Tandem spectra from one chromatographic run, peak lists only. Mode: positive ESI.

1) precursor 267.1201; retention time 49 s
84.013:39 84.998:7 91.023:6 103.026:23 109.002:4 118.039:23 119.022:4 120.054:100 121.057:8 130.025:12 132.056:7 136.037:72 137.039:3 142.043:4 143.048:4 144.056:13 146.036:50 147.039:7 159.069:9 168.058:5 170.040:5 174.071:6 186.072:13 188.051:55 189.054:5 211.128:3 232.081:18 233.085:4

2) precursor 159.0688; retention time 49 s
68.999:5 83.027:4 90.016:4 91.024:5 94.012:7 98.032:5 103.026:5 105.017:3 105.041:6 106.038:3 112.048:6 115.027:67 116.024:16 117.030:83 118.035:8 124.980:8 130.039:100 131.043:16 132.019:3 132.056:77 133.057:9 140.005:11 140.025:13 142.041:39 143.047:12 146.072:7 157.053:7 159.070:27

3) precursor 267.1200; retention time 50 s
84.014:35 84.998:18 91.023:10 103.025:19 109.000:8 118.038:47 119.022:9 119.042:7 120.054:84 121.058:7 130.026:8 132.056:11 136.037:100 137.040:7 143.049:9 144.057:22 145.059:6 146.036:83 147.040:10 159.070:13 170.038:8 174.071:7 186.070:10 188.052:96 189.056:12 202.068:8 211.127:5 232.080:11

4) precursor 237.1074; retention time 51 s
84.014:29 91.024:100 92.027:11 103.027:5 105.042:7 108.052:4 115.028:3 117.031:3 118.037:2 119.046:3 120.054:20 130.038:5 131.025:3 132.056:23 133.059:3 135.057:3 136.999:7 144.033:3 166.065:2 172.055:2 179.051:5 191.100:4 192.082:10 220.080:9 221.084:3 235.129:3

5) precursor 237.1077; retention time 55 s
84.013:35 91.024:100 92.027:8 102.027:2 103.025:5 105.041:7 108.053:2 117.030:4 120.054:21 130.039:7 132.056:30 133.059:4 135.055:2 166.064:2 172.054:3 191.099:3 192.083:9 220.080:9

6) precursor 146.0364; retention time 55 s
65.005:3 77.006:3 84.014:5 89.008:5 90.016:7 91.024:100 92.028:6 105.018:3 115.027:24 116.032:8 117.031:69 118.038:67 119.041:7 127.029:4 128.025:8 142.041:5 143.049:35 144.057:40 146.037:35

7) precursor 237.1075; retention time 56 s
84.013:26 91.024:100 92.027:11 103.026:5 105.041:8 108.054:3 117.031:3 119.046:2 120.054:22 121.059:2 130.039:7 132.056:28 133.059:4 135.054:3 137.083:2 144.033:5 144.057:2 166.064:3 172.055:3 192.082:11 220.080:9 235.126:2

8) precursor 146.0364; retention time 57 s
65.005:2 77.007:3 84.013:8 89.009:5 90.016:10 91.024:100 92.027:8 95.020:2 103.025:3 104.021:3 115.027:25 116.031:9 117.031:74 118.038:65 119.041:7 127.027:7 128.024:8 129.025:3 142.041:4 143.049:39 144.056:45 146.036:43

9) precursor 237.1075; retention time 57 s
79.022:2 84.013:36 91.024:100 92.028:7 102.026:2 103.025:3 105.042:9 115.028:2 117.030:4 119.046:2 120.054:17 130.040:7 132.056:38 133.058:5 135.056:2 137.085:2 144.033:4 166.064:2 172.051:3 191.098:4 192.082:12 220.080:8 235.129:2

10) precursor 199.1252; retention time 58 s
84.050:3 85.045:17 95.031:17 97.047:26 111.064:30 112.068:3 118.039:5 119.024:2 123.066:2 134.035:2 136.050:2 138.091:2 153.116:100 154.118:12 156.058:5 173.050:8 199.125:30

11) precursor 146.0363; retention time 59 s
65.005:5 77.007:5 84.013:8 84.050:2 89.008:6 90.016:9 91.024:100 92.028:8 104.021:3 105.018:4 113.003:2 115.027:23 116.031:7 117.031:75 118.038:73 119.042:8 127.027:6 128.025:9 129.033:3 143.049:39 144.021:2 144.056:48 146.037:59

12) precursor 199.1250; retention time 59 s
68.015:2 84.052:2 85.045:12 95.030:17 97.046:21 111.064:25 118.037:2 121.012:3 153.116:100 154.118:12 156.059:6 173.050:8 199.124:17

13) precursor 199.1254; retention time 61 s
83.028:2 84.050:4 85.045:11 95.031:14 97.047:28 98.050:3 111.065:28 124.088:3 138.091:4 153.116:100 154.118:10 156.058:5 172.055:2 173.050:10 199.126:25

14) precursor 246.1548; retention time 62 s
83.019:2 84.014:4 84.997:100 86.001:6 108.017:4 130.039:7 132.019:2 144.078:10 146.036:2 158.038:12 185.058:4 187.076:7 201.082:4 246.154:8

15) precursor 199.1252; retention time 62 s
84.051:3 85.046:9 95.030:18 97.047:31 107.022:2 111.064:20 121.012:3 123.064:2 134.036:3 138.090:3 153.116:100 154.119:11 156.058:7 173.048:8 199.125:23

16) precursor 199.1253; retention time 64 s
68.015:2 79.023:2 83.027:2 84.050:4 85.046:10 91.024:4 95.031:24 97.047:30 109.051:3 111.064:27 112.069:3 115.027:2 119.024:2 121.014:2 123.065:2 153.116:100 154.118:13 156.059:4 173.050:9 181.115:2 199.125:18

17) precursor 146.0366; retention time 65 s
65.007:1 77.007:4 84.013:14 84.049:3 84.929:1 86.030:2 91.024:24 92.028:4 94.986:1 95.020:3 98.958:1 101.010:1 102.030:1 103.027:1 104.019:8 105.017:4 115.027:6 116.030:2 117.030:17 118.038:14 119.042:3 128.023:9 129.025:5 143.049:6 144.056:6 144.078:3 146.036:100

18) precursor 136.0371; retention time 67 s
79.012:3 91.025:13 91.993:21 92.021:5 94.009:16 95.028:5 119.009:100 120.009:7 136.036:59

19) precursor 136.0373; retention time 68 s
64.981:3 78.001:4 89.007:3 91.024:11 91.994:16 92.019:3 93.028:5 94.011:4 95.027:2 107.022:3 109.023:4 117.029:2 119.009:100 120.011:4 136.037:66

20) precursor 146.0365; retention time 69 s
65.007:1 77.006:6 78.012:1 84.014:8 84.050:2 89.009:1 90.017:1 91.024:15 92.026:2 94.035:1 95.020:5 98.031:1 103.027:1 104.023:5 105.017:5 112.999:1 117.031:12 118.038:6 128.024:7 129.019:3 130.025:1 142.041:2 143.048:5 144.055:4 144.080:1 146.036:100

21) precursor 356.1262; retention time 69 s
95.030:6 108.017:5 109.025:6 110.043:13 116.044:11 121.013:26 136.038:59 139.089:6 156.054:5 172.053:8 182.040:6 185.080:7 187.066:9 221.148:13 229.137:5 251.162:6 269.089:59 270.094:8 271.092:5 281.091:7 295.107:8 296.101:7 308.183:6 311.103:100 312.107:21 339.100:6 354.195:8 356.126:78

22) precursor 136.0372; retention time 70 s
64.980:2 77.009:3 79.012:2 91.022:5 91.994:13 92.028:3 94.010:8 95.019:2 107.024:2 109.023:10 119.009:100 120.009:6 136.038:70

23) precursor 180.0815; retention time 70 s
69.000:5 77.006:4 87.015:3 91.024:12 93.029:5 93.039:5 94.035:10 95.019:4 103.026:50 104.028:5 104.938:2 105.024:3 106.037:3 115.026:3 117.043:3 118.038:3 119.024:3 119.053:3 120.054:100 121.002:4 121.037:8 121.059:12 136.086:3 144.056:4 157.054:3 162.069:3 164.036:2 169.074:2

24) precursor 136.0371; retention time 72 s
64.980:4 78.001:3 80.018:4 91.024:10 91.994:16 93.025:3 94.011:13 95.027:4 107.019:3 109.023:6 117.030:3 119.009:100 120.012:10 121.007:4 124.016:5 136.037:63

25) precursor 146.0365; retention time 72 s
65.005:1 69.001:1 77.006:5 84.014:5 84.049:2 86.030:1 87.011:1 91.024:12 92.027:2 93.030:1 94.032:1 95.019:2 102.025:1 103.025:2 104.021:5 105.017:3 111.993:1 115.025:2 116.031:1 117.030:11 118.038:6 119.038:1 127.026:1 128.023:7 129.023:3 143.049:5 144.055:6 146.037:100

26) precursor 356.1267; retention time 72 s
86.066:5 107.009:6 109.025:5 110.044:12 116.043:7 121.014:22 129.077:5 136.038:31 156.054:10 172.055:7 174.057:4 175.065:6 187.066:7 191.085:5 200.051:7 221.148:10 269.090:54 270.094:9 271.096:6 281.090:5 288.123:5 295.106:8 296.102:9 311.103:100 312.107:18 339.103:4 354.197:7 356.127:74

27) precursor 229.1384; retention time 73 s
70.032:37 72.048:20 84.049:4 86.066:41 87.069:2 110.007:9 116.044:100 117.048:4 120.019:6 130.039:4 135.032:2 146.038:2 150.069:2 156.058:2 157.051:2 158.038:3 169.032:6 173.049:4 184.054:3 185.144:2 186.039:3 187.066:3 196.088:8 211.044:5 212.031:3 212.052:11 213.056:4 229.135:3

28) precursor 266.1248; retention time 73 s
84.014:17 84.997:100 86.001:5 91.024:16 103.025:5 105.005:31 107.009:11 108.016:7 110.043:3 111.016:5 118.038:54 119.022:12 119.042:3 120.020:4 120.055:40 121.013:13 122.038:3 123.017:4 135.031:5 136.038:45 137.044:3 144.078:8 146.037:4 174.071:21 202.067:14 207.047:12 248.074:4 266.125:8

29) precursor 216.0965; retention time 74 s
84.051:1 91.024:7 103.026:2 107.012:4 107.058:2 119.023:18 120.018:4 130.040:2 135.030:4 135.055:1 143.048:4 144.056:36 145.060:4 146.036:3 147.032:14 148.038:2 155.037:2 159.045:1 171.068:1 174.046:29 175.052:11 176.056:2 185.086:3 188.062:6 192.057:1 201.047:2 201.072:2 216.095:100

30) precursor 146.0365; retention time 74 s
77.006:6 78.015:1 84.013:7 84.050:2 84.929:1 86.029:1 86.066:1 91.024:11 92.028:2 95.019:2 104.021:6 105.017:4 105.975:1 106.037:1 112.999:1 115.027:2 116.028:2 117.031:7 118.038:11 119.038:1 121.044:1 128.023:6 129.022:2 133.026:1 142.044:1 143.049:4 144.057:10 146.036:100

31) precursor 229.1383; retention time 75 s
70.032:36 71.036:3 72.048:23 84.013:3 86.066:48 108.017:2 109.026:3 110.007:8 116.044:100 117.047:5 120.018:8 130.040:3 135.029:4 146.038:3 147.031:3 150.069:3 165.047:3 184.055:4 185.052:3 185.146:3 186.041:5 186.069:4 187.066:3 211.044:7 212.028:4 212.054:11 213.052:4 229.136:3

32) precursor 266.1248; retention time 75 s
84.013:5 84.997:100 86.002:4 91.024:8 103.026:3 105.005:26 107.009:7 108.017:5 111.017:2 118.038:23 119.024:4 120.054:22 121.013:10 121.056:3 122.034:2 123.018:5 135.030:2 136.038:21 144.079:8 174.070:7 183.090:2 202.068:6 207.048:10 248.075:2 266.124:9

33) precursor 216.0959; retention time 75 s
70.032:2 84.014:3 84.050:2 91.024:5 99.015:2 107.008:6 119.023:13 120.021:5 130.025:3 130.040:3 132.019:2 135.031:3 135.057:2 143.050:5 144.057:36 145.057:4 146.037:3 147.032:16 148.036:2 167.052:2 170.041:2 174.045:30 175.052:10 176.058:2 188.063:5 200.108:2 202.044:2 216.096:100

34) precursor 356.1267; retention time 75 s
108.017:6 109.024:5 110.043:11 116.043:6 120.020:4 121.014:23 129.077:4 136.040:4 156.053:10 172.054:7 173.050:5 174.058:6 182.041:5 187.066:5 200.054:6 221.149:7 248.162:4 269.090:62 270.096:8 271.096:6 281.092:6 295.108:6 296.103:9 311.102:100 312.105:19 354.194:6 354.226:5 356.126:90

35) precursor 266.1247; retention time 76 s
77.007:3 84.014:3 84.050:2 84.997:100 86.000:4 91.024:2 103.026:2 105.005:25 106.008:2 107.009:9 108.016:5 111.017:2 118.038:11 119.023:2 120.054:15 121.013:12 121.056:2 123.018:5 136.038:13 144.078:8 174.070:3 202.068:2 207.047:11 266.124:7

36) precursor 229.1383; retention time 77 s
70.032:35 72.048:13 86.065:52 108.016:5 109.024:5 110.007:15 110.044:3 116.044:100 117.045:5 119.022:3 120.018:11 130.039:6 135.031:3 144.059:3 145.053:4 156.055:3 157.020:6 158.039:5 165.047:6 170.038:3 174.045:5 185.052:6 185.083:3 185.144:4 186.045:5 211.043:17 212.051:12 213.050:3

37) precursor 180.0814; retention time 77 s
69.002:3 77.007:3 84.050:4 91.024:14 93.040:9 95.019:5 103.025:68 104.028:3 105.018:5 105.042:3 107.023:3 108.018:2 118.038:2 119.030:2 120.054:100 121.010:3 121.040:7 121.056:9 123.021:3 135.056:3 147.038:2

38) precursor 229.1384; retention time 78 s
70.032:34 72.048:15 84.050:6 86.066:44 87.070:5 109.023:5 110.007:17 116.044:100 117.046:11 118.038:4 120.018:11 135.030:7 147.034:5 156.059:7 157.058:5 158.040:4 165.048:5 173.050:7 174.046:4 175.063:5 185.056:5 185.147:5 186.047:9 211.045:26 212.052:20 213.050:5 215.039:4 217.054:5

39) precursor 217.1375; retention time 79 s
84.014:25 84.997:3 91.024:9 99.015:4 103.025:5 108.016:4 119.022:10 128.022:4 130.024:12 132.020:4 141.045:4 143.050:10 144.057:100 145.058:11 146.038:5 147.032:8 154.044:4 157.053:4 159.046:5 169.043:4 174.046:20 175.052:9 187.031:7 188.062:4 200.111:10 202.043:4 205.043:4 215.099:5

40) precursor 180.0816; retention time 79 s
77.007:7 79.024:2 91.025:10 93.040:6 103.026:57 104.029:6 105.015:2 115.028:2 118.038:3 119.023:3 119.044:2 120.020:2 120.054:100 121.014:3 121.039:6 121.056:9 135.022:3

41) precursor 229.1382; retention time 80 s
70.032:21 72.048:5 84.049:5 86.066:39 94.011:4 108.017:7 110.007:15 110.044:5 116.044:100 119.023:5 120.017:13 130.039:6 132.020:6 135.031:7 146.038:6 147.034:8 156.057:8 157.054:5 165.047:6 173.054:5 182.051:5 185.146:5 186.042:8 187.065:7 201.062:7 211.043:16 212.031:9 212.045:8

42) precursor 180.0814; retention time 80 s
77.006:3 91.024:11 93.040:7 97.035:2 102.017:2 103.025:62 104.029:4 105.016:3 115.027:2 117.031:2 118.037:4 120.054:100 121.016:3 121.038:7 121.057:6 136.051:3 147.034:5

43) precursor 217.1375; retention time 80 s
84.013:19 91.025:5 103.025:3 115.027:4 117.040:4 119.023:5 120.017:4 127.028:3 128.029:4 129.043:3 130.025:10 132.021:4 132.055:3 141.044:3 143.049:8 144.057:100 145.059:10 146.041:3 147.030:6 155.038:3 156.058:5 157.055:3 174.046:6 175.052:3 187.032:6 200.111:7 205.042:6 215.101:4

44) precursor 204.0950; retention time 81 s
84.997:13 85.044:9 91.024:9 93.004:12 95.030:18 109.024:100 110.031:12 111.017:8 115.027:12 117.030:16 118.038:44 119.043:15 120.017:24 121.014:39 130.040:13 132.020:12 132.056:21 134.035:21 142.041:9 143.049:17 144.057:16 146.037:35 147.033:15 160.053:19 161.049:10 170.039:13 187.067:19 204.094:53

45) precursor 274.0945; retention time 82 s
84.050:8 141.047:17 144.057:8 146.037:11 153.048:11 159.060:10 165.048:56 169.043:61 170.047:10 183.060:52 184.064:10 187.056:85 188.055:15 193.046:48 194.051:8 197.041:27 198.045:8 211.057:86 212.061:17 213.077:7 215.052:100 216.058:13 216.095:13 228.085:30 229.086:10 257.070:7 260.088:9 272.094:7

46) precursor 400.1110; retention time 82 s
70.032:3 72.047:5 84.013:12 86.066:4 95.030:5 110.045:6 112.012:18 116.044:8 120.054:5 124.979:41 129.040:4 129.079:5 130.025:100 131.026:10 144.040:4 144.056:4 150.998:60 152.001:7 152.995:4 156.056:4 168.026:56 169.029:9 169.113:3 222.059:3 254.033:11 294.182:5 297.171:4 325.075:4

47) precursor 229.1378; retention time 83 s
70.032:27 86.066:33 108.016:12 110.007:69 110.043:20 116.044:100 118.040:13 119.024:11 120.019:44 121.019:15 130.039:16 132.056:14 145.051:16 146.035:14 156.057:18 157.054:12 159.069:15 165.048:26 173.053:16 175.065:14 182.109:15 183.065:18 184.037:15 186.051:17 187.067:16 201.058:19 211.044:51 212.029:35

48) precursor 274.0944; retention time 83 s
84.050:9 141.045:25 146.036:10 155.063:10 159.060:10 165.048:47 166.052:8 169.044:72 170.047:12 183.060:55 184.064:11 185.042:9 187.056:92 188.054:18 193.046:56 194.051:9 195.060:8 197.042:19 211.057:97 212.062:16 215.053:100 216.055:18 216.096:13 228.085:38 229.087:9 239.054:9 260.087:12 272.091:9

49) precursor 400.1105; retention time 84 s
84.014:14 86.066:13 95.032:5 110.043:6 112.011:19 116.042:5 120.055:6 124.979:52 125.981:4 129.041:5 129.076:6 130.025:100 131.027:8 144.054:4 145.036:4 150.998:60 151.061:4 152.994:4 156.057:5 168.027:55 170.025:5 171.092:4 185.081:4 226.088:4 228.072:7 254.033:13 294.180:5 325.072:9

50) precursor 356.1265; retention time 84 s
93.005:3 107.009:3 108.016:3 109.025:5 110.043:3 111.018:3 120.018:3 121.013:25 136.050:3 172.055:10 173.054:4 174.057:4 175.067:4 182.039:6 183.048:7 190.077:4 191.084:4 199.045:4 200.052:8 269.090:64 270.093:10 281.091:5 295.106:6 311.103:100 312.106:19 313.109:3 339.099:3 356.126:78

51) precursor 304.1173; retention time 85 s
84.013:28 84.050:5 86.065:9 96.015:5 110.045:6 118.038:73 119.043:8 123.053:5 129.077:21 130.040:58 131.043:6 141.040:5 142.025:11 146.037:8 147.034:5 156.053:8 157.053:100 158.038:33 169.053:5 172.055:10 175.065:26 204.059:14 213.084:16 214.087:9 240.097:5 259.104:14 290.068:5 302.139:7

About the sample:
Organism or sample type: Agaricus buckmacadooi
Acquired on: impact HD
Run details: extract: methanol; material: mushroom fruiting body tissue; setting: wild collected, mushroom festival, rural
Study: Mount Pisgah Mushrooms 2019 Samples
